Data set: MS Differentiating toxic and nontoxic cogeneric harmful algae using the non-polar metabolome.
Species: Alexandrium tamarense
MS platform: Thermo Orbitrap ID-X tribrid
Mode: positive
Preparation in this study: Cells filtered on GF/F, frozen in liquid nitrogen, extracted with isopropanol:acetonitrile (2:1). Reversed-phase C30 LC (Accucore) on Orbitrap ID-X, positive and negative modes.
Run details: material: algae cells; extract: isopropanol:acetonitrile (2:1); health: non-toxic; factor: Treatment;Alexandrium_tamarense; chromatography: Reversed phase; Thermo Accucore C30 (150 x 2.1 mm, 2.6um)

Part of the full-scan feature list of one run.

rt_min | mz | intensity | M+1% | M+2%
3.44 | 536.588 | 8.1e5 | 41 | -
3.44 | 1261.691 | 3.8e5 | 41 | -
3.45 | 857.625 | 1.4e6 | 55 | 21
3.45 | 627.460 | 3.9e5 | 54 | -
3.46 | 884.555 | 1.3e6 | 48 | 12
3.46 | 780.620 | 1.1e6 | 44 | -
3.46 | 832.557 | 1.1e6 | 54 | 21
3.46 | 670.504 | 8.0e5 | 39 | -
3.46 | 788.696 | 6.8e5 | 27 | -
3.46 | 863.599 | 5.8e5 | 47 | -
3.46 | 954.703 | 4.8e5 | 62 | -
3.46 | 871.533 | 3.9e5 | - | -
3.47 | 985.637 | 2.4e6 | 70 | 14
3.47 | 650.536 | 1.5e6 | 31 | -
3.47 | 642.473 | 8.7e5 | 42 | -
3.47 | 811.462 | 5.7e5 | 42 | -
3.47 | 478.389 | 4.9e5 | - | -
3.47 | 654.509 | 4.9e5 | 45 | -
3.47 | 447.347 | 4.1e5 | 31 | -
3.47 | 692.583 | 4.0e5 | 41 | 49
3.47 | 750.579 | 4.0e5 | - | -
3.48 | 340.357 | 2.1e6 | 22 | -
3.48 | 866.578 | 1.9e6 | 66 | 19
3.48 | 780.599 | 1.8e6 | 59 | 18
3.48 | 856.630 | 7.4e5 | 53 | 104
3.48 | 938.672 | 5.1e5 | 77 | -
3.48 | 963.616 | 4.2e5 | - | -
3.49 | 626.478 | 3.1e6 | 46 | 10
3.49 | 391.284 | 1.5e6 | - | -
3.49 | 724.573 | 1.3e6 | 43 | -
3.49 | 605.478 | 1.2e6 | 41 | -
3.49 | 943.662 | 7.0e5 | 54 | -
3.49 | 871.641 | 4.4e5 | 49 | -
3.50 | 1164.723 | 2.0e6 | 84 | 27
3.50 | 922.677 | 7.6e5 | 67 | 28
3.50 | 1588.074 | 7.1e5 | - | -
3.50 | 854.602 | 6.9e5 | - | -
3.50 | 844.630 | 5.0e5 | 62 | -
3.50 | 868.618 | 4.6e5 | 49 | -
3.50 | 652.494 | 4.6e5 | - | -
3.50 | 1551.014 | 2.9e6 | 91 | 53
3.50 | 1585.569 | 2.6e6 | 193 | -
3.50 | 787.523 | 2.4e6 | 14 | 7
3.50 | 837.584 | 2.2e6 | 49 | 15
3.50 | 1568.041 | 2.1e6 | 79 | 46
3.50 | 812.556 | 1.9e6 | 43 | 15
3.50 | 624.462 | 9.0e5 | 61 | -
3.50 | 690.531 | 8.4e5 | 44 | -
3.50 | 788.526 | 7.4e5 | 24 | -
3.50 | 678.509 | 5.6e5 | 39 | -
3.50 | 876.656 | 3.9e5 | 70 | -
3.52 | 789.479 | 2.8e6 | 44 | -
3.52 | 766.547 | 9.2e5 | - | -
3.52 | 775.582 | 8.4e5 | - | -
3.52 | 835.568 | 7.7e5 | 49 | -
3.52 | 523.472 | 4.7e5 | 45 | -
3.52 | 1210.813 | 4.6e5 | 79 | -
3.53 | 792.562 | 2.3e6 | 49 | 13
3.53 | 622.504 | 5.1e5 | - | -
3.54 | 624.481 | 5.4e5 | - | -
3.54 | 935.553 | 4.5e5 | 53 | -
3.55 | 800.604 | 7.4e5 | 52 | -
3.56 | 930.615 | 6.9e5 | 63 | -
3.56 | 686.557 | 5.0e5 | - | -
3.57 | 810.541 | 3.4e6 | 34 | 12
3.57 | 872.625 | 1.9e6 | 47 | 25
3.57 | 812.604 | 8.0e5 | - | -
3.57 | 813.607 | 7.2e5 | - | -
3.57 | 1099.638 | 4.3e5 | - | -
3.58 | 770.593 | 2.2e6 | 51 | -
3.58 | 842.577 | 1.5e6 | 42 | -
3.58 | 173.449 | 1.0e6 | - | -
3.58 | 858.573 | 9.7e5 | 46 | -
3.58 | 736.594 | 6.9e5 | 68 | -
3.58 | 818.641 | 5.9e5 | - | -
3.59 | 808.049 | 1.1e6 | - | -
3.59 | 819.633 | 8.3e5 | - | -
3.59 | 821.270 | 8.0e5 | - | -
3.59 | 906.615 | 6.5e5 | - | -
3.59 | 822.285 | 5.7e5 | - | -
3.59 | 656.493 | 4.5e5 | - | -
3.59 | 941.523 | 3.8e5 | - | -
3.60 | 877.615 | 9.0e5 | - | -
3.60 | 807.574 | 6.2e5 | - | -
3.60 | 673.519 | 5.2e5 | - | -
3.60 | 1850.554 | 4.4e5 | - | -
3.61 | 424.434 | 6.2e5 | - | -
3.61 | 808.577 | 5.6e5 | - | -
3.61 | 674.535 | 4.6e5 | - | -
3.61 | 626.478 | 2.4e6 | 46 | -
3.61 | 560.525 | 6.0e5 | - | -
3.62 | 867.594 | 3.0e6 | 49 | 18
3.62 | 173.448 | 1.2e6 | - | -
3.62 | 563.467 | 9.9e5 | - | -
3.62 | 352.357 | 8.7e5 | - | -
3.62 | 883.533 | 5.6e5 | - | -
3.62 | 884.536 | 5.2e5 | - | -
3.62 | 700.551 | 5.2e5 | - | -
3.62 | 906.519 | 4.0e5 | - | -
3.63 | 840.635 | 3.1e6 | 62 | -
3.63 | 770.578 | 2.6e6 | 56 | 11
3.63 | 553.390 | 1.7e6 | - | -
3.63 | 423.431 | 9.6e5 | - | -
3.63 | 907.558 | 7.8e5 | 66 | -
3.63 | 948.624 | 5.2e5 | 45 | -
3.63 | 1472.015 | 5.0e5 | - | -
3.63 | 889.576 | 4.2e5 | - | -
3.64 | 1495.085 | 1.4e6 | 97 | 48
3.64 | 939.512 | 1.2e6 | 81 | -
3.64 | 952.616 | 5.5e5 | - | -
3.65 | 618.513 | 2.7e6 | - | -
3.65 | 698.499 | 2.0e6 | 47 | 15
3.65 | 632.528 | 1.8e6 | - | -
3.65 | 907.608 | 7.6e5 | 42 | -
3.65 | 1036.618 | 4.2e5 | - | -
3.65 | 575.445 | 4.0e5 | - | -
3.66 | 947.621 | 1.0e6 | - | -
3.66 | 795.573 | 1.0e6 | 35 | -
3.67 | 851.599 | 1.8e6 | 58 | 21
3.67 | 966.682 | 1.7e6 | 66 | 29
3.67 | 726.531 | 1.6e6 | 47 | 13
3.67 | 768.577 | 1.1e6 | 46 | -
3.67 | 657.449 | 6.4e5 | 42 | -
3.67 | 624.462 | 5.8e5 | 47 | -
3.67 | 782.593 | 4.6e5 | 69 | -
3.67 | 564.429 | 4.5e5 | - | -
3.68 | 652.494 | 3.7e6 | 45 | 11
3.68 | 786.624 | 1.6e6 | 52 | 15
3.68 | 940.687 | 1.5e6 | 59 | 14
3.68 | 680.525 | 8.0e5 | 41 | -
3.68 | 740.604 | 4.7e5 | 37 | -
3.68 | 592.461 | 4.7e5 | 44 | -
3.69 | 436.342 | 1.2e6 | - | -
3.69 | 411.431 | 8.0e5 | 25 | -
3.69 | 692.567 | 7.4e5 | 48 | -
3.69 | 849.584 | 7.2e5 | 56 | -
3.69 | 416.373 | 4.7e5 | 35 | -
3.69 | 686.572 | 4.2e5 | 42 | -
3.70 | 478.389 | 6.9e5 | 28 | -
3.70 | 1015.600 | 5.1e5 | 78 | 29
3.71 | 704.525 | 1.4e6 | 52 | 12
3.71 | 640.588 | 1.0e6 | 41 | -
3.71 | 865.638 | 8.2e5 | 59 | -
3.71 | 413.266 | 5.5e5 | 33 | -
3.72 | 681.449 | 1.6e6 | 38 | 10
3.72 | 865.615 | 5.5e5 | 41 | -
3.72 | 492.405 | 3.9e5 | 31 | -
3.73 | 924.692 | 1.5e6 | 66 | 20
3.73 | 858.645 | 2.1e6 | 50 | 16
3.73 | 1149.654 | 1.9e6 | 60 | 25
3.74 | 766.547 | 1.3e6 | 47 | 12
3.74 | 771.502 | 1.0e6 | 43 | 9
3.74 | 821.589 | 5.2e5 | - | -
3.74 | 812.544 | 4.0e5 | 43 | -
3.75 | 798.589 | 2.1e6 | 49 | -
3.76 | 797.518 | 1.7e6 | 52 | 12
3.76 | 838.619 | 9.4e5 | 56 | 19
3.76 | 922.677 | 7.7e5 | 72 | -
3.76 | 371.316 | 6.7e5 | - | -
3.76 | 717.526 | 3.9e5 | 48 | -
3.77 | 792.563 | 3.1e6 | 50 | 11
3.77 | 633.449 | 9.5e5 | 41 | -
3.77 | 636.520 | 8.2e5 | 39 | -
3.77 | 656.525 | 6.9e5 | 33 | -
3.77 | 1044.668 | 5.5e5 | 60 | 18
3.77 | 624.462 | 5.1e5 | 50 | -
3.78 | 937.586 | 5.5e5 | 48 | -
3.78 | 606.531 | 4.0e5 | - | -
3.79 | 932.631 | 2.6e6 | 51 | 13
3.79 | 842.650 | 2.5e6 | 63 | 19
3.79 | 788.605 | 1.1e6 | 57 | -
3.79 | 1075.639 | 8.7e5 | 56 | -
3.79 | 918.549 | 6.4e5 | - | -
3.79 | 834.564 | 5.4e5 | - | -
3.79 | 890.573 | 5.2e5 | - | -
3.80 | 873.607 | 6.6e5 | - | -
3.81 | 1622.182 | 2.1e6 | 128 | -
3.81 | 881.610 | 2.1e6 | 57 | -
3.81 | 823.087 | 7.2e5 | - | -
3.81 | 564.619 | 5.0e5 | - | -
3.82 | 670.508 | 1.2e6 | - | -
3.82 | 907.558 | 5.6e5 | - | -
3.83 | 807.083 | 1.9e6 | - | -
3.83 | 687.534 | 1.2e6 | 55 | -
3.83 | 808.098 | 9.6e5 | - | -
3.83 | 795.191 | 7.9e5 | - | -
3.84 | 794.202 | 1.6e6 | - | -
3.84 | 1611.191 | 1.2e6 | 141 | -
3.84 | 1850.587 | 6.5e5 | - | -
3.84 | 200.277 | 6.1e5 | - | -
3.84 | 173.448 | 2.2e6 | - | -
3.85 | 692.531 | 2.4e6 | 47 | -
3.85 | 1500.169 | 2.2e6 | 97 | 68
3.85 | 200.276 | 6.5e5 | - | -
3.86 | 1610.188 | 1.5e6 | - | -
3.87 | 173.449 | 2.4e6 | - | -
3.87 | 1624.188 | 1.3e6 | - | -
3.87 | 446.420 | 1.1e6 | - | -
3.88 | 764.544 | 2.2e6 | 65 | -
3.88 | 824.592 | 1.3e6 | - | -
3.88 | 798.587 | 9.1e5 | - | -
3.89 | 1481.069 | 2.1e6 | 118 | 61
3.91 | 768.578 | 1.7e6 | - | -
3.91 | 405.213 | 4.9e5 | - | -
3.91 | 728.567 | 4.8e5 | - | -
3.92 | 573.488 | 3.5e6 | 43 | -
3.92 | 767.484 | 1.8e6 | 32 | -
3.92 | 726.531 | 1.4e6 | 68 | -
3.92 | 939.512 | 1.1e6 | 62 | -
3.92 | 769.566 | 8.3e5 | - | -
3.92 | 928.636 | 8.1e5 | - | -
3.93 | 745.502 | 1.8e6 | 43 | -
3.93 | 718.547 | 5.7e5 | - | -
3.93 | 683.465 | 5.5e5 | - | -
3.94 | 772.630 | 2.9e6 | 48 | 13
3.94 | 726.588 | 1.8e6 | 51 | 13
3.94 | 768.562 | 1.6e6 | 35 | 13
3.94 | 706.541 | 8.0e5 | - | -
3.94 | 790.560 | 7.2e5 | 60 | -
3.94 | 588.499 | 6.7e5 | 39 | -
3.94 | 940.687 | 6.3e5 | - | -
3.95 | 618.476 | 7.6e5 | 54 | -
3.95 | 1579.067 | 6.7e5 | 107 | -
3.95 | 858.645 | 1.2e6 | 65 | -
3.95 | 1651.111 | 1.0e6 | 110 | 62
3.95 | 772.573 | 8.4e5 | 45 | -
3.95 | 919.558 | 7.8e5 | 72 | 19
3.95 | 922.677 | 6.2e5 | 44 | -
3.95 | 872.604 | 4.7e5 | 57 | -
3.95 | 937.569 | 4.5e5 | 63 | -
3.95 | 773.518 | 4.0e5 | 62 | -
3.95 | 904.651 | 3.8e5 | 60 | -
3.96 | 862.604 | 2.2e6 | 55 | 17
3.96 | 924.692 | 1.2e6 | 57 | 23
3.96 | 987.601 | 7.7e5 | 69 | 27
3.96 | 861.510 | 6.1e5 | 55 | -
3.96 | 1656.066 | 4.6e5 | 99 | 75
3.96 | 803.586 | 3.9e5 | - | -
3.96 | 844.593 | 3.8e5 | - | -
3.97 | 644.492 | 4.5e5 | - | -
3.97 | 471.404 | 3.9e5 | - | -
3.98 | 774.549 | 5.9e5 | 44 | -
3.98 | 516.462 | 4.7e5 | 39 | -
3.98 | 734.557 | 3.8e5 | 64 | -
3.99 | 1241.985 | 4.3e5 | 73 | 39
3.99 | 762.781 | 4.0e5 | 60 | -
4.00 | 522.597 | 1.4e6 | 36 | -
4.00 | 562.504 | 6.7e5 | 47 | -
4.00 | 540.583 | 6.0e5 | 49 | -
4.00 | 483.500 | 6.0e5 | - | -
4.00 | 794.578 | 5.4e5 | 60 | -
4.01 | 469.484 | 2.3e6 | 32 | 6
4.01 | 871.868 | 1.9e6 | 68 | 18
4.01 | 936.991 | 1.8e6 | 66 | 20
4.01 | 498.536 | 1.7e6 | 38 | -
4.01 | 1296.307 | 9.8e5 | 78 | 38
4.01 | 941.527 | 7.3e5 | 55 | -
4.01 | 1274.325 | 4.7e5 | 104 | -
4.01 | 951.006 | 4.3e5 | 67 | -
4.02 | 447.428 | 2.9e6 | 25 | 6
4.02 | 786.588 | 1.9e6 | 58 | 21
4.02 | 860.588 | 1.5e6 | 56 | 16
4.02 | 815.724 | 1.2e6 | 65 | 14
4.02 | 646.453 | 5.2e5 | 40 | -
4.02 | 654.509 | 4.5e5 | 60 | -
4.02 | 513.548 | 4.4e5 | 46 | -
4.03 | 578.478 | 1.9e6 | 38 | 6
4.03 | 1007.873 | 6.3e5 | 66 | -
4.03 | 628.494 | 6.1e5 | 47 | -
4.04 | 842.650 | 7.3e5 | 47 | 31
4.04 | 583.433 | 6.1e5 | 44 | -
4.05 | 749.518 | 2.5e6 | 40 | 10
4.05 | 845.586 | 9.7e5 | 51 | -
4.06 | 772.594 | 5.1e5 | 61 | -
4.07 | 675.534 | 2.8e6 | 45 | 10
4.07 | 658.508 | 2.5e6 | 41 | 9
4.07 | 913.586 | 1.7e6 | 53 | 14
4.07 | 852.635 | 1.1e6 | 67 | 17
4.07 | 1194.818 | 1.0e6 | 90 | 38
4.08 | 1222.849 | 5.4e5 | 77 | 36
4.09 | 752.604 | 1.3e6 | 53 | 12
4.09 | 760.557 | 1.0e6 | 44 | 12
4.10 | 822.586 | 9.0e5 | - | -
4.10 | 448.451 | 7.4e5 | 41 | -
4.10 | 937.569 | 6.8e5 | 62 | 21
4.11 | 817.511 | 4.6e5 | 44 | 14
4.12 | 701.550 | 1.7e6 | 42 | 10
4.12 | 451.462 | 9.4e5 | 31 | -
4.12 | 684.523 | 8.6e5 | 41 | 9
4.12 | 694.496 | 7.6e5 | 50 | 18
4.13 | 704.525 | 3.5e6 | 51 | 13
4.13 | 709.480 | 9.4e5 | 36 | 11
4.13 | 732.556 | 7.8e5 | 46 | 21
4.13 | 708.512 | 7.4e5 | 58 | -
4.13 | 538.567 | 4.9e5 | 37 | -
4.15 | 780.562 | 2.9e6 | 45 | 14
4.15 | 949.568 | 9.5e5 | 57 | 20
4.15 | 802.544 | 4.1e5 | 43 | -
4.16 | 630.509 | 1.7e6 | 43 | 9
4.16 | 635.465 | 4.9e5 | 44 | -
4.17 | 778.547 | 5.9e5 | 39 | -
4.18 | 814.619 | 2.4e6 | 47 | 16
4.18 | 800.529 | 1.2e6 | 49 | -
4.18 | 838.571 | 5.6e5 | 37 | -
4.18 | 413.266 | 5.6e5 | 27 | -
4.18 | 891.563 | 4.5e5 | 65 | 27
4.18 | 714.588 | 6.8e5 | 50 | 11
4.18 | 764.625 | 4.1e5 | 56 | -
4.18 | 936.621 | 3.7e5 | 60 | -
4.19 | 790.538 | 1.2e6 | 60 | 13
4.19 | 930.645 | 9.9e5 | 69 | 19
4.20 | 512.551 | 1.9e6 | 41 | -
4.20 | 826.619 | 1.4e6 | 56 | 14
4.20 | 958.677 | 1.4e6 | 49 | 25
4.20 | 1000.724 | 1.1e6 | 65 | 19
4.20 | 1014.739 | 7.4e5 | 77 | 22
4.20 | 935.601 | 5.4e5 | 55 | 17
4.21 | 526.567 | 1.2e6 | 38 | 11
4.22 | 766.583 | 3.4e6 | 48 | 13
4.22 | 764.544 | 1.1e6 | 48 | 16
4.22 | 788.565 | 9.0e5 | 49 | 12
4.22 | 794.578 | 7.6e5 | - | -
4.24 | 786.624 | 1.0e6 | 51 | 16
4.26 | 518.478 | 7.1e5 | 29 | -
4.27 | 802.619 | 7.7e5 | 44 | 16
4.28 | 798.609 | 2.3e6 | 39 | 9
4.28 | 707.536 | 7.2e5 | 46 | -
4.28 | 924.692 | 5.0e5 | 61 | 17
4.28 | 604.494 | 4.8e5 | 36 | -
4.28 | 1347.971 | 4.4e5 | 106 | 39
4.28 | 663.498 | 3.9e5 | 45 | -
4.28 | 591.498 | 3.8e5 | 34 | -
4.30 | 690.507 | 4.9e5 | 44 | -
4.30 | 768.635 | 1.0e6 | 35 | -
4.30 | 513.555 | 5.4e5 | 21 | -
4.30 | 970.682 | 4.8e5 | 59 | -
4.33 | 716.487 | 4.3e5 | 37 | 14
4.34 | 672.523 | 3.2e6 | 41 | 9
4.34 | 668.619 | 2.4e6 | 49 | 10
4.34 | 716.523 | 8.8e5 | 45 | 9
4.34 | 694.505 | 6.3e5 | 48 | -
4.36 | 828.635 | 1.8e6 | 49 | -
4.36 | 707.696 | 4.2e5 | 50 | 17
4.38 | 935.553 | 2.2e6 | 63 | 20
4.38 | 757.552 | 6.5e5 | 55 | -
4.40 | 715.566 | 2.1e6 | 42 | 12
4.40 | 478.389 | 1.1e6 | - | -
4.41 | 894.682 | 1.4e6 | 67 | 20
4.41 | 698.539 | 1.0e6 | 39 | -
4.41 | 1297.955 | 3.9e5 | 91 | 40
4.42 | 592.650 | 1.6e6 | 41 | 11
4.42 | 960.692 | 1.0e6 | 62 | 17
4.42 | 1016.755 | 7.5e5 | 66 | 30
4.42 | 965.600 | 2.6e6 | 69 | 21
4.42 | 436.342 | 1.4e6 | - | -
4.42 | 932.661 | 1.2e6 | 63 | 18
4.42 | 1002.739 | 1.1e6 | 75 | 32
4.42 | 608.525 | 1.1e6 | 44 | 9
4.42 | 677.619 | 6.0e5 | 42 | -
4.43 | 635.572 | 1.0e6 | - | -
4.44 | 761.677 | 7.3e5 | 48 | 16
4.45 | 569.435 | 2.0e6 | 49 | 9
4.45 | 1147.909 | 1.5e6 | 73 | 30
4.45 | 656.540 | 4.9e5 | 67 | -
4.45 | 940.666 | 4.2e5 | - | -
4.45 | 920.697 | 3.9e5 | 61 | -
4.46 | 766.560 | 2.5e6 | 45 | 11
4.46 | 494.566 | 1.1e6 | 40 | -
4.46 | 1174.956 | 1.0e6 | 80 | 35
4.46 | 1180.021 | 9.9e5 | 80 | 35
4.46 | 563.467 | 9.1e5 | - | -
4.46 | 545.456 | 8.5e5 | 34 | -
4.46 | 848.624 | 7.6e5 | 58 | 16
4.46 | 941.527 | 5.8e5 | 60 | 29
4.46 | 774.573 | 5.5e5 | 41 | -
4.46 | 756.562 | 5.3e5 | 44 | -
4.46 | 554.493 | 4.2e5 | 45 | -
4.46 | 577.519 | 4.2e5 | 44 | -
4.46 | 578.536 | 4.0e5 | 47 | -
4.46 | 749.533 | 3.8e5 | 39 | -
4.47 | 733.646 | 9.3e5 | 67 | 17
4.47 | 1365.055 | 6.2e5 | 105 | 54
4.47 | 691.562 | 5.6e5 | 42 | -
4.47 | 949.569 | 5.5e5 | - | -
4.47 | 944.719 | 4.1e5 | 54 | -
4.47 | 601.423 | 3.8e5 | 36 | -
4.48 | 771.573 | 1.4e6 | 76 | 43
4.48 | 912.635 | 8.5e5 | 70 | 23
4.48 | 1567.116 | 5.6e5 | 66 | 53
4.49 | 775.549 | 3.8e6 | 51 | 14
4.49 | 606.509 | 6.9e5 | 32 | -
4.49 | 819.513 | 6.4e5 | 45 | -
4.49 | 1202.003 | 6.0e5 | 93 | -
4.49 | 896.640 | 5.0e5 | 85 | -
4.49 | 977.600 | 4.1e5 | - | -
4.49 | 1098.715 | 4.1e5 | 80 | -
4.50 | 846.609 | 1.2e6 | 49 | -
4.50 | 872.604 | 9.1e5 | 37 | -
4.50 | 851.564 | 7.6e5 | 63 | -
4.50 | 964.666 | 6.4e5 | 65 | -
